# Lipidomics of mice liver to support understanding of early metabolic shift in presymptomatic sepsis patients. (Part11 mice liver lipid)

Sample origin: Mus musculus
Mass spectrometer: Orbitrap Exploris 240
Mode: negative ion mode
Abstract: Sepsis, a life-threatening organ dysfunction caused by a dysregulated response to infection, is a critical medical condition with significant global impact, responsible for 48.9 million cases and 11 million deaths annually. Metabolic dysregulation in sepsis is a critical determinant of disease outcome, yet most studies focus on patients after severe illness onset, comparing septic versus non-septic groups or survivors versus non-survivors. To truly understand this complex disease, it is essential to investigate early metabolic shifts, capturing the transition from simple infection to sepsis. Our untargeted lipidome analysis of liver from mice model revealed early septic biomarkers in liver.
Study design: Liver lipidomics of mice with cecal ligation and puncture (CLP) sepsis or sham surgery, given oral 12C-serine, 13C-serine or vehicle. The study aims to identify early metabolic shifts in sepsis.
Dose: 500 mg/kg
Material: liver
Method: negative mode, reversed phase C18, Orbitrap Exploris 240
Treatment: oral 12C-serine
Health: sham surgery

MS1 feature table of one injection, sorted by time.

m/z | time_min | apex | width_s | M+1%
734.476 | 5.13 | 1.5e5 | 6 | 43
745.111 | 5.14 | 4.1e5 | 6 | 55
563.130 | 5.14 | 2.2e5 | 5 | 54
623.169 | 5.14 | 1.6e5 | 5 | -
754.008 | 5.14 | 1.5e5 | 7 | 54
769.148 | 5.14 | 1.3e5 | 5 | 67
709.181 | 5.15 | 3.1e5 | 6 | 56
579.161 | 5.15 | 2.1e5 | 5 | 54
795.517 | 5.15 | 1.9e5 | 6 | 55
711.142 | 5.15 | 1.5e5 | 6 | 38
822.529 | 5.16 | 5.2e5 | 7 | 56
671.099 | 5.16 | 4.5e5 | 5 | 59
461.116 | 5.16 | 2.7e5 | 7 | 33
881.518 | 5.17 | 5.4e5 | 5 | 43
798.528 | 5.17 | 4.2e5 | 7 | 51
978.172 | 5.17 | 2.6e5 | 5 | 77
769.502 | 5.19 | 6.1e5 | 6 | 48
494.245 | 5.19 | 1.3e5 | 24 | -
977.171 | 5.21 | 2.4e5 | 6 | -
252.997 | 5.21 | 1.2e5 | 17 | -
755.115 | 5.24 | 6.4e5 | 5 | 69
829.115 | 5.24 | 5.3e5 | 5 | 77
840.007 | 5.24 | 2.1e5 | 4 | -
204.974 | 5.24 | 1.4e5 | 18 | -
271.007 | 5.24 | 1.2e5 | 25 | -
892.531 | 5.25 | 4.2e5 | 6 | -
954.500 | 5.25 | 2.2e5 | 3 | -
911.089 | 5.26 | 2.5e5 | 7 | -
833.111 | 5.27 | 1.1e6 | 5 | -
802.121 | 5.27 | 9.5e5 | 6 | 67
888.062 | 5.27 | 9.5e5 | 8 | -
890.059 | 5.27 | 7.3e5 | 6 | 32
653.087 | 5.27 | 5.7e5 | 6 | 60
203.074 | 5.27 | 4.6e5 | 7 | -
903.116 | 5.27 | 3.9e5 | 6 | 49
893.008 | 5.27 | 2.5e5 | 5 | -
681.421 | 5.27 | 2.5e5 | 3 | -
891.008 | 5.27 | 2.2e5 | 5 | 69
830.154 | 5.27 | 2.0e5 | 6 | -
832.113 | 5.28 | 1.1e6 | 6 | -
811.128 | 5.28 | 9.4e5 | 7 | 56
745.223 | 5.28 | 4.0e5 | 5 | -
843.027 | 5.28 | 3.7e5 | 6 | 75
872.083 | 5.28 | 2.8e5 | 3 | -
842.029 | 5.28 | 2.2e5 | 6 | -
815.141 | 5.29 | 7.0e5 | 7 | 83
632.493 | 5.29 | 3.9e5 | 5 | 46
227.496 | 5.29 | 1.7e5 | 7 | -
588.467 | 5.29 | 1.6e5 | 5 | -
833.035 | 5.31 | 9.2e5 | 6 | 65
203.087 | 5.31 | 8.6e5 | 7 | -
889.061 | 5.31 | 6.5e5 | 7 | -
201.071 | 5.31 | 4.4e5 | 5 | 25
909.089 | 5.31 | 4.0e5 | 6 | 71
928.013 | 5.31 | 2.2e5 | 6 | 70
846.024 | 5.31 | 1.6e5 | 7 | -
297.153 | 5.31 | 1.2e5 | 14 | -
828.153 | 5.32 | 2.5e5 | 7 | 82
227.493 | 5.32 | 1.8e5 | 7 | -
1046.488 | 5.33 | 2.7e5 | 6 | -
294.885 | 5.33 | 2.1e5 | 43 | -
771.517 | 5.34 | 6.5e5 | 7 | 49
984.519 | 5.34 | 1.7e5 | 5 | 92
900.506 | 5.34 | 1.5e5 | 4 | -
916.531 | 5.35 | 6.2e5 | 7 | 56
799.140 | 5.35 | 5.1e5 | 26 | 63
729.178 | 5.35 | 4.8e5 | 9 | 65
978.502 | 5.35 | 3.2e5 | 7 | -
838.515 | 5.35 | 2.3e5 | 6 | 64
890.449 | 5.35 | 1.9e5 | 5 | -
271.007 | 5.35 | 1.6e5 | 3 | -
828.479 | 5.36 | 2.3e5 | 7 | 65
966.548 | 5.37 | 3.3e5 | 5 | 48
1028.517 | 5.37 | 1.9e5 | 5 | 54
1114.478 | 5.37 | 1.5e5 | 5 | -
1007.148 | 5.40 | 1.2e6 | 6 | 91
832.099 | 5.40 | 8.8e5 | 7 | -
834.097 | 5.40 | 8.1e5 | 7 | 43
956.151 | 5.40 | 7.0e5 | 6 | 87
760.492 | 5.40 | 4.5e5 | 7 | 54
1030.047 | 5.40 | 3.3e5 | 6 | 57
827.227 | 5.40 | 3.1e5 | 5 | 62
842.127 | 5.40 | 3.0e5 | 5 | 59
297.047 | 5.40 | 2.6e5 | 7 | 28
1020.019 | 5.40 | 1.8e5 | 7 | 69
929.132 | 5.41 | 9.4e5 | 6 | 79
785.180 | 5.41 | 8.0e5 | 6 | 66
814.041 | 5.41 | 4.4e5 | 6 | 66
863.157 | 5.41 | 4.2e5 | 6 | 62
812.042 | 5.41 | 3.6e5 | 6 | 65
877.150 | 5.41 | 2.9e5 | 5 | 45
1028.049 | 5.41 | 2.7e5 | 5 | 89
741.213 | 5.41 | 2.4e5 | 5 | 56
939.160 | 5.41 | 2.2e5 | 5 | 85
793.169 | 5.41 | 1.6e5 | 5 | 66
849.112 | 5.41 | 1.5e5 | 7 | 64
857.180 | 5.41 | 1.5e5 | 12 | 80
874.050 | 5.41 | 1.5e5 | 7 | 51
748.512 | 5.41 | 1.5e5 | 7 | -
829.188 | 5.41 | 1.4e5 | 5 | 75
